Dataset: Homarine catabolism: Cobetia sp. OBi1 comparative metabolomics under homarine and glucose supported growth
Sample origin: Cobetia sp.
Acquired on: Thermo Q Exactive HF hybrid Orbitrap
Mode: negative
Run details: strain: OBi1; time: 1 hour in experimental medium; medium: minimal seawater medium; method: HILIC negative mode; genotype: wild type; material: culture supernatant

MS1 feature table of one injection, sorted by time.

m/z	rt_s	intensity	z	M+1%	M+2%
107.024	137	1.6e5	-	-	-
96.056	137	1.1e5	-	-	-
112.039	137	8.0e4	-	-	-
275.048	137	7.9e4	-	-	-
259.074	138	3.4e5	-	-	-
475.191	138	1.6e5	-	-	-
205.018	138	1.5e5	-	-	-
497.174	138	1.5e5	-	-	-
168.050	138	1.3e5	-	-	-
137.035	138	1.1e5	-	-	-
208.934	138	1.1e5	-	-	-
61.036	138	8.3e4	-	-	-
185.011	138	6.3e4	-	-	-
93.018	138	6.2e4	-	-	-
114.935	139	2.3e5	-	-	-
229.018	139	2.0e5	-	-	-
238.089	139	8.3e4	-	-	-
195.906	139	7.5e4	-	-	-
74.024	139	6.8e4	-	-	-
124.022	139	6.5e4	-	-	-
153.981	140	2.0e5	-	-	-
169.098	140	1.3e5	-	-	-
123.952	140	6.7e4	-	-	-
128.034	141	6.9e4	-	-	-
239.088	142	4.5e5	-	-	-
308.902	142	1.2e5	-	-	-
82.960	142	7.9e4	-	-	-
194.906	143	3.4e5	-	-	-
93.034	143	3.4e5	-	-	-
337.907	143	3.2e5	-	-	-
72.008	143	2.0e5	-	-	-
489.035	143	1.8e5	-	-	-
112.998	143	1.5e5	-	-	-
272.884	143	1.3e5	-	-	-
117.928	143	1.2e5	-	-	-
227.058	143	8.5e4	-	-	-
139.937	143	6.1e4	-	-	-
120.056	144	4.0e5	-	-	-
121.051	144	3.3e5	-	-	-
118.040	144	3.0e5	-	-	-
130.040	144	3.0e5	-	-	-
171.067	144	2.9e5	-	-	-
133.051	144	2.3e5	-	-	-
148.051	144	2.3e5	-	-	-
144.056	144	1.5e5	-	-	-
162.067	144	1.5e5	-	-	-
175.062	144	1.2e5	-	-	-
146.035	144	7.8e4	-	-	-
100.003	144	7.4e4	-	-	-
116.934	145	2.3e5	-	-	-
339.905	145	1.6e5	-	-	-
448.181	145	1.2e5	-	-	-
283.630	145	9.0e4	-	-	-
170.061	146	1.4e5	-	-	-
90.009	146	9.5e4	-	-	-
240.091	146	5.5e4	-	-	-
102.055	148	2.0e5	-	-	-
123.901	148	1.2e5	-	-	-
151.006	148	9.3e4	-	-	-
253.087	148	7.7e4	-	-	-
239.095	148	7.5e4	-	-	-
116.025	148	6.1e4	-	-	-
114.935	149	4.5e5	-	-	-
87.019	149	9.3e4	-	-	-
124.046	149	6.3e4	-	-	-
141.961	149	1.9e5	-	-	-
100.985	149	1.4e5	-	-	-
93.017	149	6.5e4	-	-	-
123.978	149	5.0e4	-	-	-
96.984	150	2.4e5	-	-	-
115.003	150	1.2e5	-	-	-
281.249	150	7.2e4	-	-	-
215.010	151	1.9e5	-	-	-
121.954	151	7.3e4	-	-	-
185.010	151	7.1e4	-	-	-
262.914	152	2.0e5	-	-	-
299.093	152	6.6e4	-	-	-
113.023	152	5.8e4	-	-	-
119.975	153	3.2e5	-	-	-
61.002	153	1.5e5	-	-	-
95.975	153	1.3e5	-	-	-
179.997	153	1.1e5	-	-	-
265.158	153	7.5e4	-	-	-
158.016	153	7.4e4	-	-	-
133.991	154	3.4e5	-	-	-
152.035	154	9.1e4	-	-	-
163.062	155	2.5e5	-	-	-
110.035	155	2.4e5	-	-	-
65.997	155	2.1e5	-	-	-
97.040	155	1.5e5	-	-	-
175.062	155	1.1e5	-	-	-
74.024	155	8.5e4	-	-	-
239.096	155	8.4e4	-	-	-
260.916	156	2.1e5	-	-	-
212.131	156	1.0e5	-	-	-
299.067	156	6.7e4	-	-	-
215.083	156	6.2e4	-	-	-
173.957	157	1.8e5	-	-	-
144.045	157	9.3e4	-	-	-
166.050	157	8.6e4	-	-	-
183.102	157	6.0e4	-	-	-
84.008	158	2.2e5	-	-	-
164.986	158	1.7e5	-	-	-
292.192	158	9.0e4	-	-	-
248.582	159	1.0e5	-	-	-
137.035	159	9.6e4	-	-	-
100.003	159	6.8e4	-	-	-
139.937	160	7.8e4	-	-	-
238.128	160	7.2e4	-	-	-
227.058	160	5.4e4	-	-	-
200.002	160	3.2e5	-	-	-
275.048	160	6.9e4	-	-	-
124.025	160	6.4e4	-	-	-
114.935	161	1.7e5	-	-	-
160.991	161	1.4e5	-	-	-
227.209	163	1.0e5	-	-	-
80.011	163	1.0e5	-	-	-
340.204	163	7.1e4	-	-	-
208.934	165	9.6e4	-	-	-
172.007	165	9.0e4	-	-	-
200.997	165	8.7e4	-	-	-
82.960	165	8.3e4	-	-	-
281.249	166	6.4e4	-	-	-
168.050	167	1.0e5	-	-	-
170.996	167	7.4e4	-	-	-
310.903	168	8.8e4	-	-	-
298.157	168	7.0e4	-	-	-
182.155	170	5.3e4	-	-	-
227.058	171	8.0e4	-	-	-
123.958	171	5.2e4	-	-	-
258.922	172	9.2e4	-	-	-
474.288	172	6.3e4	-	-	-
120.056	173	3.4e5	-	-	-
131.036	173	2.9e5	-	-	-
159.067	173	2.4e5	-	-	-
147.067	173	1.6e5	-	-	-
175.062	173	1.2e5	-	-	-
122.035	173	1.2e5	-	-	-
158.016	174	5.9e4	-	-	-
448.180	175	1.0e5	-	-	-
175.024	175	7.4e4	-	-	-
130.063	176	3.4e5	-	-	-
128.034	176	9.0e4	-	-	-
145.051	177	3.6e5	-	-	-
65.013	177	3.5e5	-	-	-
92.024	177	3.5e5	-	-	-
163.062	177	3.4e5	-	-	-
148.051	177	3.0e5	-	-	-
81.045	177	2.6e5	-	-	-
111.055	177	2.4e5	-	-	-
110.035	177	2.3e5	-	-	-
186.078	177	2.2e5	-	-	-
138.067	177	1.5e5	-	-	-
67.029	177	1.4e5	-	-	-
96.056	177	1.2e5	-	-	-
134.072	177	1.0e5	-	-	-
202.073	177	7.4e4	-	-	-
128.941	177	6.5e4	-	-	-
225.982	178	2.8e5	-	-	-
61.002	178	1.8e5	-	-	-
163.006	178	1.1e5	-	-	-
216.997	178	1.0e5	-	-	-
230.013	178	9.9e4	-	-	-
299.092	178	7.8e4	-	-	-
115.039	179	4.8e5	-	-	-
157.051	179	1.8e5	-	-	-
121.040	179	9.3e4	-	-	-
65.997	179	8.8e4	-	-	-
121.051	180	2.8e5	-	-	-
136.051	180	2.4e5	-	-	-
133.051	180	2.4e5	-	-	-
150.067	180	2.3e5	-	-	-
118.040	180	1.7e5	-	-	-
107.024	180	1.2e5	-	-	-
221.155	180	1.1e5	-	-	-
111.019	180	8.3e4	-	-	-
123.981	180	5.5e4	-	-	-
227.202	181	3.0e5	-	-	-
201.023	181	2.5e5	-	-	-
128.054	181	9.4e4	-	-	-
281.249	181	8.9e4	-	-	-
241.218	181	6.5e4	-	-	-
283.638	182	9.9e4	-	-	-
209.999	182	9.4e4	-	-	-
173.986	183	2.4e5	-	-	-
96.008	183	1.1e5	-	-	-
239.095	184	1.0e5	-	-	-
185.154	184	5.6e4	-	-	-
103.039	185	1.6e5	-	-	-
61.017	185	1.5e5	-	-	-
156.996	185	9.1e4	-	-	-
155.071	185	8.3e4	-	-	-
187.062	185	8.0e4	-	-	-
238.128	185	7.0e4	-	-	-
100.003	185	6.5e4	-	-	-
82.960	186	7.8e4	-	-	-
201.510	187	1.3e5	-	-	-
72.992	187	7.9e4	-	-	-
265.158	187	7.8e4	-	-	-
241.218	188	8.8e4	-	-	-
139.975	189	7.5e4	-	-	-
93.034	190	2.8e5	-	-	-
194.076	190	1.3e5	-	-	-
167.057	190	1.3e5	-	-	-
275.048	190	8.5e4	-	-	-
336.328	191	3.7e5	-	-	-
71.013	191	9.1e4	-	-	-
248.582	191	8.5e4	-	-	-
110.975	191	8.1e4	-	-	-
158.016	191	6.7e4	-	-	-
61.036	191	6.5e4	-	-	-
61.001	192	3.1e5	-	-	-
92.050	192	2.6e5	-	-	-
61.027	192	8.9e4	-	-	-
88.039	193	1.3e5	-	-	-
212.132	193	1.1e5	-	-	-
310.903	193	1.0e5	-	-	-
152.035	193	8.8e4	-	-	-
150.067	194	2.1e5	-	-	-
412.059	194	9.8e4	-	-	-
137.035	194	6.9e4	-	-	-
124.051	194	1.4e5	-	-	-
474.288	194	7.0e4	-	-	-
74.024	195	7.1e4	-	-	-
121.051	196	4.7e5	-	-	-
145.051	196	4.7e5	-	-	-
214.081	196	4.6e5	1	20	-
131.035	196	3.7e5	-	-	-
171.067	196	3.2e5	-	-	-
159.067	196	3.2e5	-	-	-
157.051	196	3.1e5	-	-	-
147.067	196	3.1e5	-	-	-
134.035	196	2.8e5	-	-	-
136.051	196	2.5e5	-	-	-
186.078	196	2.5e5	-	-	-
144.056	196	2.1e5	-	-	-
198.078	196	2.0e5	-	-	-
173.082	196	1.8e5	-	-	-
96.056	196	1.8e5	-	-	-
189.078	196	1.7e5	-	-	-
90.009	196	1.7e5	-	-	-
185.083	196	1.5e5	-	-	-
87.019	196	1.3e5	-	-	-
489.035	196	1.2e5	-	-	-
337.331	196	1.1e5	-	-	-
138.067	196	1.1e5	-	-	-
188.093	196	1.1e5	-	-	-
168.050	196	1.0e5	-	-	-
114.935	197	1.3e5	-	-	-
238.089	198	6.7e4	-	-	-
190.002	199	3.0e5	-	-	-
157.086	199	1.1e5	-	-	-
208.934	199	1.1e5	-	-	-
340.204	199	9.4e4	-	-	-
155.946	199	6.0e4	-	-	-
174.954	200	1.2e5	-	-	-
272.884	200	9.6e4	-	-	-
71.013	200	8.1e4	-	-	-
82.960	200	8.1e4	-	-	-
123.960	200	6.5e4	-	-	-
242.013	201	1.3e5	-	-	-
113.023	201	1.1e5	-	-	-
194.940	202	1.0e5	-	-	-
448.181	202	1.0e5	-	-	-
168.066	202	8.6e4	-	-	-
130.040	203	4.0e5	-	-	-
163.062	203	2.8e5	-	-	-
150.067	203	2.3e5	-	-	-
107.024	203	1.3e5	-	-	-
256.029	203	1.1e5	-	-	-
250.003	203	1.1e5	-	-	-
201.077	203	9.4e4	-	-	-
275.048	203	7.8e4	-	-	-
164.002	203	7.1e4	-	-	-
292.892	204	6.8e4	-	-	-
105.045	205	4.7e5	-	-	-
121.051	205	4.1e5	-	-	-
133.051	205	3.7e5	-	-	-
171.067	205	2.9e5	-	-	-
131.036	205	2.7e5	-	-	-
186.078	205	2.6e5	-	-	-
147.067	205	2.6e5	-	-	-
118.040	205	2.5e5	-	-	-
172.062	205	1.8e5	-	-	-
122.035	205	1.7e5	-	-	-
114.935	205	1.6e5	-	-	-
146.072	205	1.6e5	-	-	-
175.062	205	1.5e5	-	-	-
198.078	205	1.5e5	-	-	-
189.078	205	1.2e5	-	-	-
89.013	205	1.1e5	-	-	-
161.046	205	1.1e5	-	-	-
162.078	205	1.0e5	-	-	-
161.083	205	1.0e5	-	-	-
225.089	205	1.0e5	-	-	-
202.073	205	9.4e4	-	-	-
232.925	205	1.8e5	-	-	-
474.287	205	8.4e4	-	-	-
92.024	206	4.3e5	-	-	-
68.013	206	3.5e5	-	-	-
81.045	206	2.7e5	-	-	-
123.055	206	2.7e5	-	-	-
136.051	206	2.7e5	-	-	-
82.029	206	2.3e5	-	-	-
110.035	206	2.2e5	-	-	-
177.078	206	1.9e5	-	-	-
162.067	206	1.4e5	-	-	-
65.997	206	1.3e5	-	-	-
209.999	206	7.6e4	-	-	-
145.051	207	3.8e5	-	-	-
124.051	207	2.1e5	-	-	-
121.040	207	9.4e4	-	-	-
137.035	207	7.4e4	-	-	-
185.154	207	5.9e4	-	-	-
340.204	208	6.8e4	-	-	-
146.024	210	1.2e5	-	-	-
165.981	211	1.1e5	-	-	-
96.008	211	9.8e4	-	-	-
299.092	212	7.5e4	-	-	-
336.899	214	5.5e4	-	-	-
93.017	215	5.9e4	-	-	-
114.935	216	1.3e5	-	-	-
168.050	216	7.8e4	-	-	-
170.997	216	6.8e4	-	-	-
208.934	217	1.0e5	-	-	-
238.089	217	8.8e4	-	-	-
215.083	217	7.7e4	-	-	-
164.035	217	1.1e5	-	-	-
229.993	217	1.1e5	-	-	-
107.060	217	8.4e4	-	-	-
93.020	218	1.1e5	-	-	-
65.013	219	4.6e5	-	-	-
136.051	219	3.7e5	-	-	-
81.045	219	3.2e5	-	-	-
124.051	219	2.6e5	-	-	-
82.029	219	2.4e5	-	-	-
97.040	219	1.8e5	-	-	-
162.067	219	1.7e5	-	-	-
173.083	219	1.5e5	-	-	-
67.029	219	1.2e5	-	-	-
111.019	219	1.1e5	-	-	-
129.055	219	1.0e5	-	-	-
269.249	219	7.4e4	-	-	-
124.029	219	6.9e4	-	-	-
145.051	220	3.8e5	-	-	-
121.051	220	3.7e5	-	-	-
120.056	220	3.6e5	-	-	-
150.067	220	2.4e5	-	-	-
159.067	220	2.2e5	-	-	-
177.078	220	1.6e5	-	-	-
99.019	220	1.4e5	-	-	-
281.249	220	1.0e5	-	-	-
165.078	220	9.9e4	-	-	-
258.922	220	7.7e4	-	-	-
71.013	220	6.3e4	-	-	-
72.992	221	8.3e4	-	-	-
123.027	222	4.1e5	-	-	-
73.028	222	3.6e5	-	-	-
215.010	222	1.8e5	-	-	-
126.904	223	1.7e5	-	-	-
212.877	223	1.5e5	-	-	-
272.884	223	9.6e4	-	-	-
171.102	223	7.3e4	-	-	-
105.045	224	4.8e5	-	-	-
130.040	224	4.6e5	-	-	-
131.036	224	3.5e5	-	-	-
147.067	224	2.5e5	-	-	-
146.072	224	2.0e5	-	-	-
144.056	224	1.9e5	-	-	-
175.062	224	1.8e5	-	-	-
90.009	224	1.7e5	-	-	-
93.008	224	1.7e5	-	-	-
187.062	224	1.6e5	-	-	-
116.024	224	1.5e5	-	-	-
225.089	224	1.4e5	-	-	-
200.094	224	1.4e5	-	-	-
173.046	224	1.3e5	-	-	-
149.046	224	9.8e4	-	-	-
191.093	224	6.5e4	-	-	-
96.008	224	6.4e4	-	-	-
229.018	225	2.5e5	-	-	-
214.018	225	2.0e5	-	-	-
94.029	225	1.4e5	-	-	-
185.010	225	5.8e4	-	-	-
157.051	227	3.5e5	-	-	-
118.040	227	2.8e5	-	-	-
198.078	227	1.6e5	-	-	-
189.078	227	1.5e5	-	-	-
61.017	228	1.4e5	-	-	-
313.932	228	2.4e5	-	-	-
206.163	228	1.3e5	-	-	-
116.029	228	1.3e5	-	-	-
145.051	229	4.6e5	-	-	-
148.051	229	3.2e5	-	-	-
111.055	229	2.6e5	-	-	-
96.056	229	1.4e5	-	-	-
65.997	229	1.4e5	-	-	-
121.040	229	1.1e5	-	-	-
185.083	229	8.4e4	-	-	-
72.992	230	7.8e4	-	-	-
